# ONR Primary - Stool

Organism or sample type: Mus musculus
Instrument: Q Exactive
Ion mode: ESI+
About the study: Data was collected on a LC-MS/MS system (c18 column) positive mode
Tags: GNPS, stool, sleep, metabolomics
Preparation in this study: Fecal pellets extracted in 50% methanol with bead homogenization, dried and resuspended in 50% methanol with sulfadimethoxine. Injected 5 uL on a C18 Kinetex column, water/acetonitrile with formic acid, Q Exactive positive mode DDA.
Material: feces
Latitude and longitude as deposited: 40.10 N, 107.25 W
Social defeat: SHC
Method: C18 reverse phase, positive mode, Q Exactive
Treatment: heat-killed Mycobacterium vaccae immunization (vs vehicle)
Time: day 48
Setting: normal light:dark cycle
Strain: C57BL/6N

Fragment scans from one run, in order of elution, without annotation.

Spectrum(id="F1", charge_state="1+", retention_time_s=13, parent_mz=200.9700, x=[84.960,116.988,134.999,136.000,141.102,144.983,153.009,162.994,172.978,190.989,191.990,200.973], RelativeIntensity=[6,3,27,2,3,3,11,25,12,100,8,22])

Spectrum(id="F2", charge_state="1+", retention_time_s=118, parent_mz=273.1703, x=[50.919,51.005,70.065,78.068,84.081,136.075,146.121,176.792,198.183,198.994,235.850,273.170], RelativeIntensity=[2,2,3,2,3,4,3,3,3,3,3,100])

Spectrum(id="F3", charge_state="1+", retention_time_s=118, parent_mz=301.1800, x=[86.097,100.051,115.931,166.086,301.177], RelativeIntensity=[6,29,5,6,100])

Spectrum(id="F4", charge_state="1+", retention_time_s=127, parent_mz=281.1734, x=[69.070,81.070,84.081,101.035,147.092,181.999,249.958], RelativeIntensity=[55,55,42,38,100,48,41])

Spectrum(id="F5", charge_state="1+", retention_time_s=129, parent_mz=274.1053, x=[70.065,91.912,121.029,161.070,274.106], RelativeIntensity=[21,20,30,23,100])

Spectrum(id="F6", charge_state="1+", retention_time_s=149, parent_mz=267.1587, x=[84.081,91.054,95.049,107.049,107.085,119.086,123.080,133.101,135.081,159.118,161.097,161.133,189.127,203.143,203.867,205.121,219.138,221.165], RelativeIntensity=[69,44,90,58,100,98,53,48,81,64,49,71,88,76,47,60,84,67])

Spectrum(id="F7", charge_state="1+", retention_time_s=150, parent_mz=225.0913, x=[69.071,84.081,94.065,103.054,114.149,131.049,134.175,179.086,197.096,207.081,225.092], RelativeIntensity=[4,11,5,10,4,10,5,5,7,9,100])

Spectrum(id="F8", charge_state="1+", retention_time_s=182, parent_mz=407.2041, x=[70.066,84.081,86.096,120.081,129.102,137.046,323.196,356.110,389.191,407.204], RelativeIntensity=[7,8,9,11,5,18,7,5,7,100])

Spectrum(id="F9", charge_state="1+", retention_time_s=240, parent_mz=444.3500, x=[67.082,67.087,70.065,72.876,79.939,81.070,84.081,86.060,93.070,93.969,95.086,105.070,107.086,109.102,119.085,121.102,130.086,133.101,135.117,159.116,187.148,262.016,329.228,444.347], RelativeIntensity=[3,3,4,3,4,6,4,7,6,4,6,4,5,3,5,5,9,6,4,7,5,4,5,100])

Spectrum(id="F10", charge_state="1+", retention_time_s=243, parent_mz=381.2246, x=[57.017,77.029,79.054,81.070,93.070,95.086,105.070,107.085,109.101,114.952,121.101,131.086,142.090,149.133,159.118,161.133,175.148,234.104,293.754,381.225], RelativeIntensity=[2,3,2,4,3,6,4,3,4,3,5,4,3,7,3,5,3,3,3,100])

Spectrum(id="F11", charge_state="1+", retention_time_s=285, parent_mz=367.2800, x=[72.081,74.071,110.874,121.101,136.153,167.866,176.140,295.229,315.289,363.246,367.283], RelativeIntensity=[9,12,5,6,5,5,5,7,6,6,100])

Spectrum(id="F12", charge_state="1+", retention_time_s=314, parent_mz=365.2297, x=[72.081,81.070,95.085,109.101,119.086,133.101,145.102,161.096,161.133,237.786,250.023,340.196,348.290,357.074,365.227], RelativeIntensity=[19,7,5,6,8,6,5,5,5,5,6,6,11,5,100])

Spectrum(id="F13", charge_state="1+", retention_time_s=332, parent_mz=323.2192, x=[62.060,81.070,95.085,104.111,109.101,156.025,172.966,323.220], RelativeIntensity=[11,11,6,6,7,6,5,100])

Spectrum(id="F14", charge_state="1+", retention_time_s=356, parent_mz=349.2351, x=[86.957,91.911,126.961,131.022,349.235], RelativeIntensity=[7,8,6,7,100])

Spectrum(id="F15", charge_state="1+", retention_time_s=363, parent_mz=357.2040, x=[65.891,81.070,95.085,105.013,133.101,339.228,357.204], RelativeIntensity=[4,8,5,5,7,5,100])

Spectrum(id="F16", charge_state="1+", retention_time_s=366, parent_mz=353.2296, x=[352.284,353.230,353.267,353.318], RelativeIntensity=[2,100,16,10])

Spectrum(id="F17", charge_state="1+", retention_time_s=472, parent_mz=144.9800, x=[62.929,103.956,121.966,144.982], RelativeIntensity=[17,13,100,3])

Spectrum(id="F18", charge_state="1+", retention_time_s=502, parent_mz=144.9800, x=[62.929,103.956,121.966,144.982], RelativeIntensity=[19,14,100,3])

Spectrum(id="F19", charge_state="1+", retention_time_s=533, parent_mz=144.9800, x=[62.929,103.955,121.966,144.982], RelativeIntensity=[20,15,100,4])

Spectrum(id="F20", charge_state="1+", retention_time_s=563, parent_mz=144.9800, x=[62.929,103.955,121.966,144.982], RelativeIntensity=[18,14,100,3])

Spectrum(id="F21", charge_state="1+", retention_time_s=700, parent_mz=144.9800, x=[62.929,103.956,120.965,121.966,144.982], RelativeIntensity=[23,14,2,100,2])

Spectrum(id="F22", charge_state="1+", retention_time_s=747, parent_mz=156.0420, x=[55.941,72.937,74.097,90.948,113.964,114.964,115.964,118.944,119.007,130.063,131.974,132.959,132.975,142.967,156.042], RelativeIntensity=[4,56,11,13,52,6,12,6,5,8,33,12,8,11,100])
